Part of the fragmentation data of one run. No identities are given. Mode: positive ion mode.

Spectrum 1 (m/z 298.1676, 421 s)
275.1518 / 100%
293.1617 / 37%
239.1281 / 22%
257.1440 / 19%
276.1556 / 12%
107.0843 / 9%
146.9922 / 8%
277.1838 / 8%
95.0823 / 6%
287.1189 / 6%
167.0449 / 6%
276.9404 / 5%
197.0596 / 5%
293.0231 / 5%
254.1454 / 5%
151.0226 / 5%
199.0636 / 5%
279.1493 / 5%
142.0215 / 4%
265.0187 / 4%
294.1497 / 4%
240.1299 / 4%
294.1749 / 4%
132.9687 / 4%

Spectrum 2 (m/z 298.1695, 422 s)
275.1537 / 100%
293.1619 / 48%
276.1620 / 26%
239.1315 / 18%
257.1391 / 17%
277.1845 / 8%
237.0780 / 6%
97.0669 / 6%
144.9932 / 6%
223.0716 / 6%
291.1287 / 6%
277.1521 / 5%
294.1846 / 5%
148.9631 / 5%
275.0908 / 5%
257.2005 / 5%
99.9807 / 5%
278.0376 / 5%
239.0837 / 4%
294.1635 / 4%

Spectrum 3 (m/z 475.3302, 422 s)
275.1528 / 100%
293.1611 / 23%
276.1565 / 20%
257.1428 / 18%
294.1659 / 15%
239.1322 / 8%
318.9895 / 7%
275.2946 / 6%
185.0356 / 6%
246.9646 / 5%
180.0878 / 5%
215.0288 / 5%
258.1516 / 5%
325.0103 / 5%
213.0677 / 5%
421.3215 / 4%
298.1641 / 4%
286.1420 / 4%
438.1017 / 4%
137.1346 / 4%
210.9629 / 4%
337.2693 / 4%
473.3441 / 4%

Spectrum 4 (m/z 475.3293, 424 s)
275.1523 / 100%
293.1621 / 42%
257.1420 / 39%
276.1568 / 18%
311.1761 / 15%
210.8511 / 15%
193.0087 / 9%
279.1367 / 9%
258.1431 / 9%
473.3468 / 9%
239.1789 / 8%
240.1398 / 8%
334.1384 / 8%
359.1058 / 7%
376.1312 / 7%
208.8838 / 6%
248.8807 / 6%
295.1572 / 6%
257.0144 / 6%
431.0860 / 6%
203.0382 / 6%
292.2992 / 6%
199.0432 / 6%
200.9366 / 6%
242.2766 / 6%
357.9143 / 6%
386.9827 / 5%
216.9842 / 5%

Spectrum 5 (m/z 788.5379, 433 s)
184.0717 / 100%
603.5320 / 32%
604.5366 / 16%
320.2642 / 7%
479.1438 / 7%
109.0985 / 7%
649.5206 / 6%
785.5946 / 6%
529.4366 / 6%
350.2751 / 6%
165.1648 / 6%
488.6666 / 5%
605.5650 / 5%
535.9435 / 5%
473.1294 / 5%
123.1173 / 5%
127.0184 / 5%
303.1925 / 5%
601.5211 / 5%
460.2031 / 5%
717.3685 / 5%
113.0930 / 5%
327.8549 / 5%
679.6803 / 5%
436.6571 / 4%
185.0733 / 4%
265.2772 / 4%
532.0215 / 4%

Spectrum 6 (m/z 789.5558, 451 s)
184.0742 / 100%
603.5347 / 31%
604.5419 / 20%
605.5518 / 14%
350.2644 / 9%
185.0770 / 8%
649.5255 / 6%
124.9994 / 5%
365.1088 / 4%
173.0303 / 4%
337.0953 / 4%
95.0836 / 4%
247.2108 / 4%
131.0334 / 4%
175.1498 / 4%
339.2877 / 4%
183.1742 / 4%
304.2693 / 3%
107.0849 / 3%
327.1941 / 3%
164.0044 / 3%
88.0405 / 3%
104.1185 / 3%
266.2219 / 3%

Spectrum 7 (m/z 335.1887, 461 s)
317.1779 / 100%
335.1891 / 73%
318.1805 / 21%
165.0040 / 19%
128.9848 / 17%
333.1447 / 16%
140.9808 / 16%
185.0072 / 15%
131.0016 / 14%
189.0101 / 12%
149.0087 / 9%
279.1119 / 9%
144.9977 / 9%
174.9886 / 9%
131.0870 / 9%
227.0897 / 8%
233.0788 / 8%
329.1211 / 8%
91.0521 / 8%
146.9983 / 8%
135.0063 / 8%
195.0522 / 8%
245.1002 / 7%
237.0524 / 7%
162.9997 / 7%
168.0099 / 7%
203.0026 / 7%
171.0549 / 7%

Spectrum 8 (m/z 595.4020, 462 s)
335.1873 / 100%
317.1812 / 81%
318.1806 / 18%
336.1919 / 8%
319.1822 / 5%
339.1726 / 5%
353.1991 / 4%
501.0273 / 4%
156.9812 / 4%
295.0344 / 4%
337.1956 / 4%
544.0987 / 4%
418.3239 / 4%
324.9135 / 4%
514.1761 / 3%
322.1616 / 3%
322.8791 / 3%
318.0046 / 3%
387.2700 / 3%
593.3270 / 3%

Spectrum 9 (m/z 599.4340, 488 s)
337.2060 / 100%
319.1940 / 24%
355.2161 / 19%
338.2076 / 14%
320.2038 / 4%
321.2031 / 4%
356.2173 / 3%

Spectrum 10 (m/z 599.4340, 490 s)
337.2054 / 100%
319.1946 / 28%
355.2148 / 21%
338.2068 / 18%
320.2025 / 9%
321.2202 / 5%
356.2272 / 5%
530.2562 / 3%
365.1191 / 3%
251.9317 / 3%

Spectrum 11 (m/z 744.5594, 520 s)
603.5381 / 100%
604.5367 / 54%
184.0729 / 46%
601.5194 / 19%
599.5056 / 14%
605.5558 / 11%
600.5117 / 9%
385.2703 / 7%
97.1040 / 7%
121.1003 / 6%
95.0882 / 5%
198.0446 / 5%
264.2531 / 5%
539.6899 / 5%
265.2563 / 5%
290.0647 / 5%
155.1419 / 5%
163.1546 / 4%
263.2374 / 4%
378.1160 / 4%
659.0116 / 4%
269.2724 / 4%
139.1150 / 4%
617.5062 / 4%
152.9823 / 4%
189.1634 / 4%
308.3004 / 4%
651.9057 / 4%

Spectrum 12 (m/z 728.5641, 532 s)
184.0736 / 100%
337.2727 / 23%
338.2755 / 12%
543.4885 / 9%
542.4904 / 6%
666.4911 / 5%
668.4974 / 5%
392.2950 / 5%
305.2864 / 4%
339.2950 / 4%
726.5683 / 4%
306.2830 / 4%
263.2377 / 4%
316.7979 / 3%
105.0672 / 3%
104.1109 / 3%
493.3957 / 3%

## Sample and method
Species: Homo sapiens
MS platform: maXis
Study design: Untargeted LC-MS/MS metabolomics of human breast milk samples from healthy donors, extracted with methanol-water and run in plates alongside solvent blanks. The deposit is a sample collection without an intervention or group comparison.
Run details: extract: methanol-water (4:1); clinical group: healthy; method: positive ESI, C18 RP-UPLC, maXis Impact, 5 uL injection; material: breast milk
MassIVE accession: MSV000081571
